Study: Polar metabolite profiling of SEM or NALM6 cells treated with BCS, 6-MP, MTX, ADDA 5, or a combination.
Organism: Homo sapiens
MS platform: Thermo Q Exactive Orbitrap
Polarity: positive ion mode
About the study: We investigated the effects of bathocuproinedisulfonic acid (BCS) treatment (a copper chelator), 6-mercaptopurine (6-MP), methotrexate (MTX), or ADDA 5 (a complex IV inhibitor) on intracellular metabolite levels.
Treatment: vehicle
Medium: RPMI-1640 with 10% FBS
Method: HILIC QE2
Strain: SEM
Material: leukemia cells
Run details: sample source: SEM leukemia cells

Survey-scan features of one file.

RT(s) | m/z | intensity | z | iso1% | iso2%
23 | 219.099 | 1.1e5 | - | - | -
23 | 127.061 | 9.9e4 | - | - | -
23 | 140.101 | 9.3e4 | - | - | -
25 | 135.080 | 2.1e5 | - | - | -
26 | 184.108 | 2.6e5 | - | - | -
26 | 91.050 | 1.7e5 | - | - | -
26 | 234.098 | 1.4e5 | - | - | -
26 | 169.097 | 9.5e4 | - | - | -
28 | 117.066 | 9.0e5 | - | - | -
28 | 102.066 | 5.3e5 | - | - | -
28 | 131.081 | 4.2e5 | - | - | -
28 | 133.061 | 3.0e5 | - | - | -
28 | 721.505 | 2.9e5 | - | - | -
28 | 182.092 | 2.8e5 | - | - | -
28 | 461.358 | 2.0e5 | - | - | -
28 | 157.097 | 1.5e5 | - | - | -
28 | 362.156 | 1.3e5 | - | - | -
28 | 115.123 | 1.3e5 | - | - | -
28 | 283.078 | 9.8e4 | - | - | -
28 | 167.101 | 9.3e4 | - | - | -
28 | 155.101 | 9.2e4 | - | - | -
29 | 99.068 | 4.0e5 | - | - | -
29 | 179.027 | 2.3e5 | - | - | -
29 | 124.040 | 1.6e5 | - | - | -
29 | 193.043 | 1.5e5 | - | - | -
29 | 142.134 | 9.3e4 | - | - | -
31 | 126.093 | 4.1e5 | - | - | -
31 | 113.107 | 2.8e5 | - | - | -
31 | 194.092 | 1.5e5 | - | - | -
31 | 113.082 | 9.2e4 | - | - | -
38 | 144.175 | 2.3e5 | - | - | -
38 | 202.180 | 1.2e5 | - | - | -
38 | 506.256 | 1.2e5 | - | - | -
40 | 99.068 | 3.3e5 | - | - | -
40 | 101.060 | 1.0e5 | - | - | -
41 | 215.104 | 1.2e5 | - | - | -
43 | 99.079 | 1.2e6 | - | - | -
43 | 124.103 | 1.1e5 | - | - | -
43 | 214.108 | 9.4e4 | - | - | -
44 | 175.090 | 9.1e4 | - | - | -
46 | 354.336 | 1.1e5 | - | - | -
46 | 184.072 | 1.1e5 | - | - | -
47 | 86.084 | 6.6e5 | - | - | -
49 | 174.077 | 9.8e4 | - | - | -
49 | 223.119 | 9.6e4 | - | - | -
50 | 151.087 | 1.1e5 | - | - | -
50 | 248.114 | 9.3e4 | - | - | -
52 | 99.079 | 1.0e6 | - | - | -
52 | 681.481 | 9.2e4 | - | - | -
53 | 124.051 | 7.8e5 | - | - | -
53 | 86.084 | 6.6e5 | - | - | -
53 | 83.024 | 1.3e5 | - | - | -
53 | 124.101 | 1.1e5 | - | - | -
53 | 152.093 | 1.0e5 | - | - | -
53 | 140.045 | 1.0e5 | - | - | -
53 | 112.076 | 9.7e4 | - | - | -
56 | 237.196 | 3.7e5 | - | - | -
56 | 108.068 | 1.1e5 | - | - | -
56 | 133.063 | 9.8e4 | - | - | -
56 | 136.074 | 9.4e4 | - | - | -
56 | 197.123 | 9.1e4 | - | - | -
58 | 86.084 | 9.0e5 | - | - | -
58 | 99.068 | 5.0e5 | - | - | -
58 | 149.095 | 3.6e5 | - | - | -
58 | 235.130 | 1.4e5 | - | - | -
58 | 258.119 | 1.3e5 | - | - | -
58 | 158.129 | 1.0e5 | - | - | -
58 | 196.108 | 1.0e5 | - | - | -
58 | 143.093 | 1.0e5 | - | - | -
58 | 120.085 | 9.6e4 | - | - | -
58 | 219.057 | 9.5e4 | - | - | -
58 | 195.135 | 9.4e4 | - | - | -
58 | 154.080 | 9.1e4 | - | - | -
59 | 86.073 | 2.7e5 | - | - | -
59 | 174.090 | 1.7e5 | - | - | -
59 | 203.112 | 1.2e5 | - | - | -
61 | 124.051 | 6.3e5 | - | - | -
61 | 252.109 | 1.1e5 | - | - | -
61 | 207.088 | 1.0e5 | - | - | -
61 | 196.083 | 9.7e4 | - | - | -
61 | 157.097 | 9.2e4 | - | - | -
64 | 85.079 | 2.5e5 | - | - | -
64 | 98.079 | 1.4e5 | - | - | -
64 | 219.174 | 9.5e4 | - | - | -
68 | 124.051 | 5.6e5 | - | - | -
70 | 99.068 | 2.2e5 | - | - | -
73 | 506.256 | 1.3e5 | - | - | -
73 | 202.180 | 1.3e5 | - | - | -
73 | 170.118 | 9.1e4 | - | - | -
74 | 99.079 | 1.2e6 | - | - | -
74 | 124.083 | 1.2e6 | - | - | -
74 | 124.093 | 8.1e5 | 1 | 12 | 46
74 | 135.080 | 2.4e5 | - | - | -
74 | 86.073 | 2.1e5 | - | - | -
74 | 161.107 | 1.2e5 | - | - | -
79 | 193.072 | 9.1e4 | - | - | -
80 | 209.103 | 2.9e5 | - | - | -
80 | 184.108 | 2.8e5 | - | - | -
80 | 145.097 | 2.7e5 | - | - | -
80 | 186.087 | 1.9e5 | - | - | -
80 | 172.108 | 1.9e5 | - | - | -
80 | 211.083 | 1.6e5 | - | - | -
80 | 159.076 | 1.5e5 | - | - | -
80 | 180.113 | 1.4e5 | - | - | -
80 | 201.098 | 1.4e5 | - | - | -
80 | 212.114 | 1.4e5 | - | - | -
80 | 198.087 | 1.4e5 | - | - | -
80 | 157.072 | 1.3e5 | - | - | -
80 | 223.119 | 1.3e5 | - | - | -
80 | 103.050 | 1.3e5 | - | - | -
80 | 132.077 | 1.3e5 | - | - | -
80 | 143.093 | 1.2e5 | - | - | -
80 | 174.088 | 1.2e5 | - | - | -
80 | 263.125 | 1.2e5 | - | - | -
80 | 221.103 | 1.2e5 | - | - | -
80 | 196.108 | 1.2e5 | - | - | -
80 | 250.129 | 1.2e5 | - | - | -
80 | 152.093 | 1.2e5 | - | - | -
80 | 227.113 | 1.1e5 | - | - | -
80 | 248.114 | 1.1e5 | - | - | -
80 | 226.130 | 1.1e5 | - | - | -
80 | 199.083 | 1.1e5 | - | - | -
80 | 203.093 | 1.1e5 | - | - | -
80 | 247.130 | 1.0e5 | - | - | -
80 | 157.108 | 1.0e5 | - | - | -
80 | 118.061 | 9.9e4 | - | - | -
80 | 234.098 | 9.8e4 | - | - | -
80 | 105.066 | 9.3e4 | - | - | -
82 | 124.051 | 5.0e5 | - | - | -
82 | 141.113 | 9.9e4 | - | - | -
82 | 147.055 | 9.5e4 | - | - | -
83 | 251.185 | 9.4e4 | - | - | -
85 | 154.134 | 1.1e5 | - | - | -
85 | 137.107 | 9.2e4 | - | - | -
88 | 266.172 | 1.1e5 | - | - | -
89 | 128.953 | 2.3e5 | - | - | -
91 | 194.118 | 1.1e5 | - | - | -
91 | 214.180 | 9.6e4 | - | - | -
91 | 108.044 | 9.3e4 | - | - | -
92 | 182.190 | 2.8e5 | - | - | -
92 | 86.073 | 2.2e5 | - | - | -
92 | 173.082 | 1.3e5 | - | - | -
92 | 537.192 | 1.1e5 | - | - | -
92 | 354.336 | 1.0e5 | - | - | -
92 | 254.107 | 9.5e4 | - | - | -
92 | 271.095 | 9.5e4 | - | - | -
92 | 286.097 | 9.3e4 | - | - | -
95 | 99.068 | 2.8e5 | - | - | -
95 | 147.066 | 1.3e5 | - | - | -
95 | 174.089 | 1.1e5 | - | - | -
95 | 98.079 | 1.0e5 | - | - | -
95 | 259.130 | 9.4e4 | - | - | -
95 | 302.247 | 9.2e4 | - | - | -
97 | 290.240 | 1.1e5 | - | - | -
98 | 444.379 | 2.1e5 | - | - | -
98 | 146.092 | 1.9e5 | - | - | -
98 | 191.164 | 1.7e5 | - | - | -
98 | 294.115 | 1.5e5 | - | - | -
98 | 212.164 | 1.4e5 | - | - | -
98 | 193.043 | 1.1e5 | - | - | -
98 | 211.119 | 1.1e5 | - | - | -
98 | 350.156 | 1.0e5 | - | - | -
100 | 721.505 | 3.1e5 | - | - | -
100 | 461.358 | 2.4e5 | - | - | -
100 | 119.090 | 1.3e5 | - | - | -
100 | 362.156 | 1.2e5 | - | - | -
100 | 173.133 | 1.1e5 | - | - | -
100 | 186.087 | 1.0e5 | - | - | -
100 | 338.157 | 9.9e4 | - | - | -
101 | 150.128 | 2.8e5 | - | - | -
101 | 460.203 | 2.8e5 | 1 | 40 | -
101 | 203.062 | 1.4e5 | - | - | -
101 | 112.076 | 9.8e4 | - | - | -
103 | 219.057 | 1.4e5 | - | - | -
103 | 310.110 | 1.2e5 | - | - | -
103 | 290.268 | 9.6e4 | - | - | -
104 | 840.572 | 5.2e5 | 1 | 59 | -
106 | 836.542 | 7.1e5 | 1 | 48 | -
106 | 814.558 | 5.8e5 | 1 | 47 | -
106 | 577.518 | 4.0e5 | - | - | -
106 | 605.550 | 3.9e5 | 1 | 40 | -
106 | 625.517 | 3.0e5 | - | - | -
106 | 885.546 | 2.7e5 | - | - | -
106 | 603.534 | 2.6e5 | - | - | -
107 | 902.392 | 1.2e6 | 1 | 58 | -
107 | 887.562 | 9.4e5 | 1 | 50 | 25
107 | 812.543 | 8.7e5 | 1 | 55 | -
107 | 885.366 | 7.8e5 | 1 | 63 | -
107 | 674.285 | 7.7e5 | 1 | 33 | -
107 | 838.557 | 7.6e5 | - | - | -
107 | 902.574 | 5.9e5 | 1 | 54 | -
107 | 762.527 | 5.8e5 | 1 | 48 | -
107 | 788.543 | 5.3e5 | 1 | 48 | -
107 | 880.586 | 3.7e5 | 1 | 44 | -
107 | 654.331 | 3.3e5 | - | - | -
107 | 81.393 | 2.6e5 | - | - | -
107 | 918.371 | 2.4e5 | - | - | -
107 | 87.510 | 2.1e5 | - | - | -
107 | 339.289 | 1.9e5 | - | - | -
107 | 87.839 | 1.6e5 | - | - | -
